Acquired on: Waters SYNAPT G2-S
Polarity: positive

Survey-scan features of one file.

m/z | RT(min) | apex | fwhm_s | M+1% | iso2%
586.594 | 13.68 | 3.5e2 | 6 | - | -
419.317 | 13.68 | 3.4e2 | 2 | - | -
371.330 | 13.68 | 3.3e2 | 3 | - | -
350.254 | 13.68 | 3.0e2 | 8 | - | -
751.231 | 13.68 | 2.6e2 | 4 | - | -
930.758 | 13.69 | 4.7e2 | 2 | - | -
313.177 | 13.69 | 4.0e2 | 2 | - | -
993.733 | 13.69 | 3.5e2 | 2 | - | -
591.491 | 13.69 | 3.3e2 | 4 | - | -
762.592 | 13.69 | 3.2e2 | 8 | - | -
1158.799 | 13.69 | 2.9e2 | 7 | - | -
576.505 | 13.69 | 2.7e2 | 12 | - | -
775.568 | 13.69 | 2.7e2 | 2 | - | -
913.750 | 13.69 | 5.4e2 | 1 | - | -
955.758 | 13.69 | 4.8e2 | 2 | - | -
640.590 | 13.69 | 4.7e2 | 6 | - | -
794.684 | 13.69 | 4.2e2 | 3 | - | -
768.662 | 13.69 | 4.1e2 | 2 | - | -
666.639 | 13.69 | 4.0e2 | 11 | - | -
929.697 | 13.69 | 3.7e2 | 2 | - | -
957.693 | 13.69 | 3.4e2 | 6 | - | -
946.717 | 13.69 | 3.1e2 | 6 | - | -
790.591 | 13.69 | 3.0e2 | 4 | - | -
971.729 | 13.69 | 2.9e2 | 3 | - | -
429.322 | 13.69 | 2.9e2 | 1 | - | -
813.585 | 13.69 | 2.8e2 | 3 | - | -
771.573 | 13.69 | 2.6e2 | 2 | - | -
925.709 | 13.69 | 5.4e2 | 4 | - | -
204.087 | 13.69 | 4.8e2 | 5 | - | -
743.947 | 13.69 | 4.7e2 | 8 | - | -
622.794 | 13.69 | 4.2e2 | 3 | - | -
939.689 | 13.69 | 3.5e2 | 5 | - | -
792.565 | 13.69 | 3.5e2 | 2 | - | -
968.726 | 13.69 | 3.1e2 | 4 | - | -
747.567 | 13.69 | 2.8e2 | 3 | - | -
597.488 | 13.69 | 2.8e2 | 3 | - | -
282.279 | 13.69 | 2.8e2 | 1 | - | -
761.915 | 13.69 | 2.7e2 | 4 | - | -
281.247 | 13.69 | 2.7e2 | 2 | - | -
469.326 | 13.69 | 2.5e2 | 3 | - | -
618.617 | 13.70 | 3.7e2 | 6 | - | -
869.619 | 13.70 | 3.5e2 | 2 | - | -
789.551 | 13.70 | 2.8e2 | 3 | - | -
482.401 | 13.71 | 4.3e2 | 4 | - | -
969.723 | 13.71 | 4.0e2 | 13 | - | -
910.543 | 13.71 | 3.3e2 | 2 | - | -
571.455 | 13.72 | 2.9e2 | 2 | - | -
781.591 | 13.72 | 2.9e2 | 3 | - | -
505.388 | 13.72 | 2.9e2 | 7 | - | -
954.706 | 13.72 | 2.7e2 | 3 | - | -
1133.795 | 13.72 | 2.6e2 | 3 | - | -
424.362 | 13.72 | 2.8e2 | 2 | - | -
724.608 | 13.72 | 2.6e2 | 3 | - | -
277.215 | 13.72 | 2.6e2 | 3 | - | -
946.793 | 13.72 | 2.5e2 | 7 | - | -
664.453 | 13.72 | 2.5e2 | 4 | - | -
399.250 | 13.73 | 3.3e2 | 2 | - | -
938.750 | 13.73 | 2.7e2 | 2 | - | -
329.316 | 13.73 | 2.7e2 | 5 | - | -
931.751 | 13.73 | 2.5e2 | 3 | - | -
419.313 | 13.73 | 2.4e2 | 3 | - | -
611.354 | 13.73 | 4.3e2 | 2 | - | -
507.404 | 13.73 | 4.0e2 | 4 | - | -
531.407 | 13.73 | 3.7e2 | 3 | - | -
685.549 | 13.73 | 3.3e2 | 5 | - | -
853.660 | 13.73 | 2.6e2 | 3 | - | -
983.709 | 13.73 | 2.6e2 | 3 | - | -
345.246 | 13.73 | 2.4e2 | 3 | - | -
381.252 | 13.73 | 2.4e2 | 1 | - | -
124.087 | 13.73 | 5.4e2 | 3 | - | -
151.097 | 13.73 | 4.0e2 | 5 | - | -
943.727 | 13.73 | 3.7e2 | 5 | - | -
787.615 | 13.73 | 3.2e2 | 3 | - | -
689.525 | 13.73 | 3.2e2 | 3 | - | -
633.578 | 13.73 | 3.1e2 | 3 | - | -
167.154 | 13.73 | 2.9e2 | 1 | - | -
685.558 | 13.73 | 2.9e2 | 3 | - | -
494.397 | 13.73 | 2.8e2 | 2 | - | -
605.476 | 13.73 | 2.6e2 | 3 | - | -
761.584 | 13.74 | 4.6e2 | 3 | - | -
819.649 | 13.74 | 3.9e2 | 8 | - | -
975.699 | 13.74 | 3.7e2 | 2 | - | -
744.944 | 13.74 | 3.5e2 | 4 | - | -
903.723 | 13.74 | 3.3e2 | 6 | - | -
840.579 | 13.74 | 3.2e2 | 3 | - | -
601.522 | 13.74 | 3.2e2 | 4 | - | -
505.350 | 13.74 | 2.7e2 | 5 | - | -
343.230 | 13.74 | 2.6e2 | 1 | - | -
818.577 | 13.74 | 2.3e2 | 3 | - | -
925.692 | 13.74 | 5.6e2 | 9 | - | -
413.264 | 13.74 | 4.4e2 | 3 | - | -
575.511 | 13.74 | 3.6e2 | 2 | - | -
827.637 | 13.74 | 3.1e2 | 2 | - | -
901.692 | 13.74 | 3.0e2 | 4 | - | -
940.698 | 13.74 | 2.6e2 | 2 | - | -
495.401 | 13.74 | 2.4e2 | 2 | - | -
912.742 | 13.75 | 5.0e2 | 3 | - | -
909.544 | 13.75 | 4.6e2 | 3 | - | -
991.713 | 13.75 | 4.2e2 | 3 | - | -
519.406 | 13.75 | 4.1e2 | 10 | - | -
